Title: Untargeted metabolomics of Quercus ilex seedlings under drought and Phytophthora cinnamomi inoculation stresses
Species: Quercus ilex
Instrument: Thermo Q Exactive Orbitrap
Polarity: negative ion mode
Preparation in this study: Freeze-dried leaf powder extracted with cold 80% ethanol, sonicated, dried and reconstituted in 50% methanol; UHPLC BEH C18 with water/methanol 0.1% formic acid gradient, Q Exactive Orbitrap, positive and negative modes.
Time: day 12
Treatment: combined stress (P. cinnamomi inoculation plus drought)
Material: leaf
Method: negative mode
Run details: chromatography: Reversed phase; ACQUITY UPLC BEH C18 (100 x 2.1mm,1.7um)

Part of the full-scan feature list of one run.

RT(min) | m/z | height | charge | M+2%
7.44 | 955.4398 | 1.4e6 | 1 | -
7.45 | 293.0877 | 5.0e6 | 1 | -
7.45 | 560.1829 | 3.7e6 | - | -
7.45 | 629.2051 | 2.5e6 | 1 | -
7.45 | 524.1981 | 2.1e6 | 1 | -
7.45 | 339.0929 | 1.1e6 | - | -
7.45 | 573.1848 | 1.1e6 | 1 | -
7.45 | 529.2287 | 9.1e5 | - | -
7.45 | 565.1588 | 2.9e6 | 1 | 18
7.45 | 613.1877 | 1.5e6 | - | -
7.45 | 580.1421 | 1.1e6 | 1 | -
7.45 | 149.0452 | 1.1e6 | - | -
7.45 | 637.1664 | 7.9e5 | - | -
7.46 | 89.0244 | 1.7e6 | - | -
7.46 | 503.2133 | 1.5e6 | 1 | -
7.46 | 421.2805 | 1.2e6 | - | -
7.46 | 311.0982 | 9.9e5 | - | -
7.46 | 731.3491 | 2.8e6 | 1 | 11
7.46 | 489.2680 | 1.6e6 | 1 | -
7.47 | 717.3699 | 3.2e6 | 1 | 11
7.47 | 617.3173 | 2.8e6 | 1 | -
7.47 | 627.1688 | 2.3e6 | 1 | -
7.47 | 255.1600 | 2.2e6 | 1 | -
7.47 | 367.1158 | 1.6e6 | - | -
7.47 | 199.1339 | 8.9e5 | - | -
7.47 | 569.2600 | 8.3e5 | 1 | -
7.48 | 581.2600 | 1.7e6 | 1 | -
7.48 | 715.3165 | 1.1e6 | 1 | -
7.48 | 701.3363 | 1.5e6 | 1 | -
7.48 | 359.1085 | 1.1e6 | 1 | -
7.48 | 631.2031 | 1.0e6 | 1 | -
7.48 | 739.3518 | 1.0e6 | 1 | -
7.48 | 619.2371 | 8.7e5 | - | -
7.48 | 685.3793 | 8.6e5 | 1 | -
7.49 | 551.2497 | 6.1e6 | 1 | 8
7.49 | 291.1213 | 4.3e6 | 1 | -
7.49 | 110.9757 | 3.4e6 | - | -
7.49 | 373.1501 | 1.9e6 | 1 | -
7.49 | 513.2310 | 1.2e6 | 1 | -
7.49 | 441.1377 | 8.1e5 | - | -
7.49 | 315.0761 | 1.8e6 | - | -
7.49 | 565.2491 | 1.1e6 | - | -
7.49 | 330.0406 | 9.4e5 | - | -
7.49 | 457.0680 | 8.6e5 | - | -
7.50 | 445.2442 | 3.4e6 | 1 | -
7.50 | 393.2257 | 3.3e6 | 1 | -
7.50 | 283.0951 | 2.4e6 | 1 | -
7.50 | 371.2436 | 1.7e6 | 1 | -
7.50 | 243.0766 | 8.0e5 | - | -
7.50 | 509.2390 | 3.7e6 | 1 | 7
7.50 | 305.0769 | 2.5e6 | 1 | -
7.50 | 112.9888 | 2.3e6 | - | -
7.50 | 637.3412 | 1.9e6 | 1 | -
7.50 | 473.2730 | 1.8e6 | 1 | -
7.50 | 389.0804 | 1.5e6 | - | -
7.50 | 567.2440 | 1.4e6 | 1 | -
7.50 | 623.2319 | 1.2e6 | 1 | -
7.50 | 297.0764 | 1.2e6 | - | -
7.50 | 555.2443 | 1.1e6 | 1 | -
7.50 | 383.0635 | 8.5e5 | - | -
7.50 | 605.2220 | 8.4e5 | 1 | -
7.50 | 373.0643 | 7.7e5 | - | -
7.51 | 655.3331 | 4.2e6 | 1 | 10
7.51 | 569.3539 | 4.1e6 | 1 | -
7.51 | 537.2340 | 2.5e6 | 1 | -
7.51 | 597.2918 | 1.6e6 | - | -
7.51 | 419.1922 | 1.6e6 | 1 | -
7.51 | 593.1299 | 1.3e6 | 1 | -
7.51 | 479.1557 | 3.0e6 | 1 | -
7.51 | 411.0694 | 1.8e6 | 1 | -
7.52 | 91.0036 | 4.7e6 | - | -
7.52 | 110.9757 | 3.8e6 | - | -
7.52 | 112.9818 | 3.1e6 | - | -
7.52 | 228.1604 | 7.7e5 | - | -
7.53 | 507.2233 | 3.0e6 | 1 | -
7.53 | 101.0243 | 1.1e6 | - | -
7.53 | 553.2658 | 9.8e5 | 1 | -
7.54 | 531.2442 | 9.4e5 | 1 | -
7.54 | 627.2634 | 8.0e5 | 1 | -
7.55 | 559.2756 | 3.2e6 | 1 | -
7.55 | 577.2864 | 2.1e6 | 1 | -
7.55 | 379.2698 | 1.0e6 | 1 | -
7.56 | 91.0036 | 5.0e6 | - | -
7.56 | 289.1057 | 1.6e6 | - | -
7.57 | 611.3071 | 1.6e6 | 1 | -
7.57 | 575.2705 | 1.4e6 | 1 | -
7.57 | 547.2394 | 1.2e6 | 1 | -
7.57 | 459.2236 | 1.1e6 | 1 | -
7.57 | 223.1338 | 9.4e5 | - | -
7.57 | 573.1950 | 8.7e5 | 1 | -
7.57 | 539.2493 | 1.9e6 | 1 | -
7.58 | 152.9780 | 1.6e6 | - | -
7.59 | 505.2291 | 4.4e6 | 1 | -
7.59 | 589.2110 | 3.6e6 | 1 | 7
7.59 | 569.2601 | 1.6e6 | 1 | -
7.59 | 795.2868 | 1.5e6 | 1 | 17
7.59 | 483.2234 | 1.3e6 | 1 | -
7.59 | 166.9936 | 5.7e6 | - | -
7.59 | 405.2855 | 4.7e6 | 1 | -
7.59 | 749.1334 | 2.7e6 | 1 | 10
7.59 | 755.1614 | 9.1e5 | 1 | 20
7.60 | 613.1922 | 4.5e6 | 1 | 8
7.60 | 501.1615 | 8.8e5 | 1 | -
7.60 | 225.1131 | 3.9e6 | 1 | -
7.60 | 529.2267 | 9.8e5 | 1 | -
7.61 | 461.2391 | 1.9e6 | 1 | -
7.61 | 315.1811 | 1.1e6 | 1 | -
7.61 | 562.2197 | 9.7e5 | - | -
7.61 | 479.2136 | 8.5e5 | 1 | -
7.61 | 667.2216 | 1.1e6 | 1 | -
7.62 | 445.2442 | 2.0e6 | - | -
7.62 | 575.2316 | 1.5e6 | 1 | -
7.62 | 675.2287 | 1.1e6 | - | -
7.63 | 527.2492 | 1.2e6 | 1 | -
7.63 | 599.2344 | 5.7e6 | 1 | -
7.64 | 617.3171 | 2.2e6 | 1 | -
7.64 | 685.3799 | 1.1e6 | 1 | -
7.64 | 223.1338 | 8.4e5 | - | -
7.64 | 91.0036 | 4.9e6 | 1 | -
7.65 | 289.1057 | 2.5e6 | 1 | -
7.65 | 469.2288 | 1.2e6 | 1 | -
7.65 | 112.9816 | 3.0e6 | - | -
7.65 | 567.3382 | 1.3e6 | 1 | -
7.66 | 110.9757 | 3.8e6 | - | -
7.66 | 239.0772 | 8.5e5 | - | -
7.67 | 567.2080 | 8.7e5 | 1 | -
7.67 | 223.0975 | 8.4e5 | - | -
7.68 | 509.1661 | 3.7e6 | 1 | 5
7.69 | 443.1534 | 3.7e6 | 1 | -
7.69 | 577.2110 | 2.8e6 | 1 | -
7.69 | 537.2183 | 3.3e6 | 1 | 6
7.69 | 407.3013 | 2.2e6 | 1 | -
7.69 | 575.2499 | 1.9e6 | 1 | -
7.69 | 475.2889 | 1.0e6 | 1 | -
7.70 | 569.2238 | 7.3e6 | 1 | 8
7.70 | 110.9757 | 3.7e6 | - | -
7.70 | 637.2113 | 1.8e6 | 1 | -
7.70 | 443.2285 | 1.3e6 | 1 | -
7.70 | 563.2346 | 2.4e6 | 1 | -
7.70 | 511.2136 | 8.3e5 | 1 | -
7.71 | 363.2751 | 1.1e6 | 1 | -
7.72 | 577.2863 | 1.9e6 | 1 | -
7.72 | 613.1921 | 1.3e6 | 1 | -
7.73 | 551.2492 | 8.9e5 | 1 | -
7.74 | 110.9757 | 4.0e6 | - | -
7.74 | 553.2864 | 1.1e6 | 1 | -
7.74 | 521.3323 | 9.9e5 | 1 | -
7.74 | 635.3264 | 8.2e5 | 1 | -
7.74 | 209.0818 | 4.8e6 | 1 | -
7.74 | 483.1866 | 2.4e6 | 1 | 10
7.74 | 567.3383 | 2.2e6 | 1 | -
7.74 | 323.0746 | 1.3e6 | 1 | -
7.75 | 523.2391 | 2.1e6 | 1 | 9
7.76 | 112.9816 | 3.0e6 | - | -
7.76 | 563.1743 | 8.1e5 | 1 | -
7.76 | 473.2730 | 6.4e6 | 1 | -
7.76 | 609.1801 | 1.1e6 | 1 | -
7.76 | 561.2918 | 7.8e5 | 1 | -
7.77 | 491.2317 | 1.7e6 | 1 | -
7.78 | 271.1551 | 3.1e6 | 1 | -
7.78 | 637.2113 | 1.2e6 | 1 | -
7.78 | 435.2236 | 9.7e5 | 1 | -
7.78 | 569.2237 | 6.5e6 | 1 | 7
7.78 | 110.9757 | 4.1e6 | - | -
7.79 | 112.9819 | 3.1e6 | - | -
7.79 | 269.1758 | 2.5e6 | 1 | -
7.79 | 563.2348 | 1.0e6 | 1 | -
7.79 | 78.9590 | 2.2e6 | - | -
7.80 | 173.1182 | 1.8e6 | 1 | -
7.80 | 351.1577 | 9.5e5 | 1 | 28
7.80 | 429.1739 | 4.7e6 | 1 | 4
7.81 | 445.2442 | 1.7e6 | 1 | -
7.81 | 683.2892 | 1.3e6 | 1 | -
7.82 | 112.9819 | 3.2e6 | - | -
7.82 | 532.2184 | 1.9e6 | 1 | 8
7.82 | 215.1287 | 1.5e6 | 1 | -
7.82 | 529.2263 | 4.6e6 | 1 | 7
7.82 | 415.2333 | 1.6e6 | 1 | -
7.83 | 597.2916 | 1.5e6 | - | -
7.84 | 110.9757 | 4.3e6 | - | -
7.84 | 112.9896 | 3.3e6 | - | -
7.84 | 91.0036 | 4.3e6 | - | -
7.84 | 469.2288 | 1.2e6 | 1 | -
7.86 | 549.2548 | 1.3e6 | 1 | -
7.87 | 739.1666 | 4.6e6 | 1 | 11
7.88 | 99.9256 | 8.0e5 | - | -
7.88 | 495.1872 | 1.5e6 | 1 | -
7.89 | 91.0036 | 5.3e6 | - | -
7.89 | 695.4008 | 1.4e6 | 1 | 16
7.90 | 491.2318 | 8.9e5 | 1 | -
7.91 | 405.2856 | 5.3e6 | 1 | -
7.91 | 473.2731 | 2.0e6 | 1 | -
7.91 | 587.2495 | 1.3e6 | 1 | 10
7.91 | 633.2553 | 1.3e6 | 1 | -
7.91 | 507.2442 | 9.7e5 | 1 | -
7.91 | 91.0036 | 4.3e6 | - | -
7.92 | 78.9590 | 2.5e6 | - | -
7.93 | 110.9757 | 4.1e6 | - | -
7.93 | 361.1866 | 1.3e6 | 1 | -
7.93 | 112.9818 | 3.1e6 | - | -
7.93 | 517.2286 | 2.5e6 | 1 | -
7.94 | 677.1507 | 4.3e6 | 1 | 11
7.94 | 481.2290 | 2.5e6 | 1 | -
7.94 | 791.1441 | 1.6e6 | 1 | 12
7.94 | 525.2336 | 1.1e6 | 1 | -
7.96 | 445.2442 | 5.0e6 | 1 | 5
7.96 | 91.0036 | 5.0e6 | - | -
7.96 | 102.9567 | 1.1e6 | - | -
7.96 | 112.9819 | 3.4e6 | - | -
7.96 | 577.2865 | 2.2e6 | 1 | -
7.96 | 459.2730 | 1.3e6 | 1 | -
7.96 | 571.2758 | 9.7e5 | 1 | -
7.97 | 493.2474 | 2.5e6 | 1 | -
7.98 | 397.2724 | 1.1e6 | 1 | 35
7.98 | 567.3382 | 7.9e5 | 1 | -
7.98 | 110.9757 | 4.3e6 | - | -
7.98 | 479.1558 | 4.1e6 | 1 | 6
7.98 | 101.9339 | 2.5e6 | - | -
7.98 | 577.2651 | 2.1e6 | 1 | 9
7.98 | 273.2072 | 1.4e6 | 1 | -
7.98 | 563.3070 | 9.5e5 | 1 | -
7.98 | 617.3164 | 7.8e5 | 1 | -
7.99 | 739.1666 | 4.3e6 | 1 | 12
7.99 | 112.9821 | 3.1e6 | - | -
7.99 | 112.9816 | 2.9e6 | - | -
7.99 | 497.2026 | 1.1e6 | 1 | -
8.00 | 603.3021 | 8.5e5 | 1 | -
8.01 | 520.9096 | 4.7e6 | - | -
8.01 | 91.0036 | 5.0e6 | - | -
8.01 | 307.0798 | 1.0e6 | 1 | -
8.02 | 110.9757 | 4.1e6 | - | -
8.02 | 193.0868 | 2.0e6 | 1 | -
8.02 | 483.2446 | 1.9e6 | 1 | -
8.02 | 305.0817 | 8.3e5 | 1 | -
8.04 | 221.9467 | 3.2e6 | - | -
8.04 | 227.1288 | 1.7e6 | 1 | -
8.04 | 797.1723 | 9.6e5 | 1 | 19
8.04 | 235.9259 | 2.3e6 | - | -
8.05 | 112.9821 | 3.4e6 | - | -
8.05 | 99.9257 | 9.5e5 | - | -
8.05 | 551.3431 | 9.4e5 | 1 | -
8.06 | 601.3228 | 2.7e6 | 1 | 9
8.07 | 405.2856 | 6.0e6 | 1 | -
8.07 | 511.2545 | 1.4e6 | 1 | 11
8.07 | 205.1233 | 1.3e6 | 1 | -
8.07 | 310.1634 | 9.3e5 | - | -
8.07 | 395.2049 | 8.8e5 | 1 | -
8.07 | 549.2545 | 8.2e5 | 1 | -
8.07 | 327.2175 | 5.3e6 | 1 | -
8.07 | 112.9816 | 3.3e6 | - | -
8.07 | 473.2731 | 1.6e6 | 1 | -
8.08 | 597.1976 | 2.2e6 | 1 | 9
8.08 | 114.9896 | 2.1e6 | - | -
8.08 | 110.9758 | 4.5e6 | - | -
8.09 | 739.1666 | 1.3e6 | 1 | -
8.09 | 357.2644 | 9.0e5 | - | -
8.10 | 221.1546 | 8.8e5 | - | -
8.11 | 91.0036 | 5.3e6 | - | -
8.12 | 639.3384 | 1.4e6 | 1 | 10
8.12 | 841.1986 | 1.3e6 | 1 | 19
8.12 | 249.1131 | 9.3e5 | 1 | -
8.13 | 695.4008 | 4.5e6 | 1 | 11
8.14 | 781.1772 | 1.5e6 | 1 | -
8.14 | 763.3884 | 2.8e6 | 1 | 9
8.15 | 112.9821 | 3.7e6 | - | -
8.16 | 587.2497 | 1.1e6 | 1 | -
8.18 | 445.2442 | 1.8e6 | 1 | -
8.18 | 114.9339 | 1.4e6 | - | -
8.19 | 110.9757 | 4.6e6 | - | -
8.19 | 101.9337 | 2.9e6 | - | -
8.20 | 112.9816 | 3.5e6 | - | -
8.20 | 112.9820 | 3.2e6 | - | -
8.21 | 669.3853 | 9.3e5 | 1 | -
8.21 | 251.1287 | 2.3e6 | - | -
8.23 | 781.1772 | 7.5e6 | 1 | 15
8.23 | 621.3467 | 8.5e5 | 1 | -
8.24 | 553.3591 | 3.5e6 | 1 | 7
8.24 | 443.2285 | 1.0e6 | 1 | -
8.24 | 113.0252 | 8.6e5 | - | -
8.25 | 91.0036 | 5.0e6 | - | -
8.26 | 89.0244 | 1.5e6 | - | -
8.26 | 249.1130 | 1.1e6 | 1 | -
8.27 | 91.0036 | 4.8e6 | - | -
8.27 | 110.9757 | 4.5e6 | - | -
8.27 | 473.2730 | 2.1e6 | 1 | -
8.28 | 695.4009 | 1.4e6 | 1 | 10
8.28 | 359.2800 | 8.4e5 | 1 | -
8.28 | 102.9567 | 1.2e6 | - | -
8.30 | 113.0242 | 1.2e6 | - | -
8.30 | 407.3015 | 1.1e6 | 1 | -
8.32 | 91.0036 | 4.8e6 | - | -
8.32 | 101.9336 | 2.9e6 | - | -
8.33 | 399.2361 | 2.1e6 | 1 | -
8.33 | 554.3626 | 7.8e5 | - | -
8.34 | 895.1700 | 1.5e6 | 1 | 13
8.34 | 112.9816 | 3.1e6 | - | -
8.34 | 595.2757 | 1.3e6 | 1 | -
8.35 | 551.3433 | 3.3e6 | 1 | -
8.35 | 229.1443 | 9.6e5 | 1 | -
8.35 | 619.3309 | 9.2e5 | 1 | -
8.36 | 329.2331 | 5.2e6 | 1 | -
8.36 | 693.3850 | 3.8e6 | 1 | -
8.36 | 761.3726 | 1.8e6 | 1 | -
8.36 | 781.3469 | 1.2e6 | 1 | 21
8.36 | 397.2204 | 7.9e5 | 1 | -
8.37 | 763.3883 | 6.5e6 | 1 | 13
8.37 | 110.9757 | 4.6e6 | - | -
8.37 | 78.9590 | 2.4e6 | - | -
8.38 | 112.9816 | 3.5e6 | - | -
8.38 | 102.9567 | 1.2e6 | - | -
8.38 | 355.2487 | 1.0e6 | 1 | -
8.39 | 473.2730 | 8.9e5 | 1 | -
8.40 | 405.2855 | 3.7e6 | 1 | -
8.41 | 839.1825 | 1.2e6 | 1 | -
8.41 | 273.2071 | 8.6e5 | 1 | -
8.42 | 89.0243 | 1.5e6 | - | -
8.42 | 99.9256 | 9.7e5 | - | -
8.42 | 102.9567 | 1.1e6 | - | -
8.43 | 483.2446 | 7.8e5 | 1 | -
8.45 | 112.9817 | 3.2e6 | - | -
8.45 | 101.9337 | 3.0e6 | - | -
8.47 | 227.1652 | 4.4e6 | 1 | -
8.48 | 91.0036 | 4.5e6 | - | -
8.48 | 553.3591 | 1.5e6 | 1 | -
8.48 | 239.1288 | 1.8e6 | 1 | -
8.49 | 99.9256 | 9.2e5 | - | -
8.49 | 445.2442 | 1.6e6 | 1 | -
8.50 | 91.0036 | 4.8e6 | - | -
8.50 | 101.9337 | 3.3e6 | - | -
8.50 | 112.9814 | 3.0e6 | - | -
8.50 | 102.9567 | 1.3e6 | - | -
8.52 | 577.2862 | 4.6e6 | 1 | -
8.52 | 273.2071 | 1.0e6 | 1 | -
8.52 | 287.2226 | 4.5e6 | 1 | -
8.54 | 389.2907 | 2.8e6 | 1 | -
8.55 | 99.9256 | 1.0e6 | - | -
8.55 | 112.9816 | 3.6e6 | - | -
8.55 | 112.9822 | 3.5e6 | - | -
8.55 | 101.9337 | 3.2e6 | - | -
8.55 | 78.9590 | 2.4e6 | - | -
8.56 | 91.0036 | 4.4e6 | - | -
8.57 | 101.9337 | 3.2e6 | - | -
8.57 | 551.3432 | 2.2e6 | 1 | -
8.58 | 839.1826 | 1.0e6 | 1 | -
8.59 | 89.0243 | 1.4e6 | - | -
8.60 | 363.2750 | 1.0e6 | 1 | -
8.60 | 255.1059 | 1.0e6 | 1 | -
8.60 | 357.2644 | 3.4e6 | 1 | 2
8.60 | 281.1392 | 8.4e5 | 1 | -
8.61 | 891.1752 | 2.0e6 | 1 | 16
8.61 | 937.1807 | 2.5e6 | 1 | 17
8.61 | 955.1393 | 1.2e6 | 1 | 18
8.62 | 91.0036 | 4.3e6 | - | -
8.62 | 113.0252 | 9.1e5 | - | -
8.63 | 361.1630 | 8.2e5 | 1 | -
8.63 | 293.1758 | 5.2e6 | 1 | -
8.65 | 112.9812 | 3.0e6 | - | -
8.66 | 115.9205 | 5.1e6 | - | -
8.66 | 78.9590 | 2.1e6 | - | -
8.66 | 311.1862 | 9.1e5 | 1 | -
8.66 | 695.4008 | 1.1e6 | 1 | -
8.67 | 102.9567 | 1.3e6 | - | -
8.67 | 353.1603 | 7.8e5 | 1 | -
8.67 | 99.9256 | 1.0e6 | - | -
8.67 | 519.2233 | 8.1e5 | 1 | -
8.68 | 112.9816 | 3.6e6 | - | -
8.68 | 581.2964 | 8.4e5 | 1 | -
8.69 | 91.0036 | 4.1e6 | - | -
8.69 | 112.9821 | 4.0e6 | - | -
8.69 | 101.9337 | 3.4e6 | - | -
8.70 | 99.9256 | 1.0e6 | - | -
8.70 | 357.2644 | 1.7e6 | 1 | -
8.70 | 535.2757 | 9.8e5 | 1 | -
8.71 | 112.9814 | 3.3e6 | - | -
8.71 | 101.9337 | 3.2e6 | - | -
8.75 | 112.9887 | 2.3e6 | - | -
8.76 | 937.1808 | 4.0e6 | 1 | 16
8.76 | 891.1753 | 1.2e6 | 1 | 18
8.76 | 955.1392 | 1.2e6 | 1 | 24
8.76 | 845.1693 | 1.3e6 | 1 | 18
8.77 | 91.0036 | 4.5e6 | - | -
8.77 | 577.2863 | 3.2e6 | 1 | 9
8.77 | 151.0399 | 1.6e6 | - | -
8.80 | 243.1600 | 9.9e5 | 1 | -
8.80 | 313.2382 | 9.3e5 | - | -
8.81 | 112.9814 | 3.2e6 | - | -
8.81 | 194.0821 | 2.0e6 | 1 | -
8.83 | 101.9337 | 3.4e6 | - | -
8.83 | 575.2706 | 1.5e6 | 1 | -
8.83 | 587.2493 | 9.0e5 | 1 | -
8.85 | 117.9286 | 2.9e6 | - | -
8.86 | 112.9816 | 4.1e6 | - | -
8.86 | 112.9819 | 3.1e6 | - | -
8.86 | 102.9567 | 1.5e6 | - | -
8.86 | 313.2383 | 1.2e6 | 1 | -
8.87 | 216.9283 | 1.1e6 | - | -
8.88 | 391.3065 | 3.5e6 | 1 | -
8.88 | 99.9257 | 1.2e6 | - | -
8.89 | 112.9818 | 3.6e6 | - | -
8.89 | 456.2190 | 2.2e6 | 1 | -
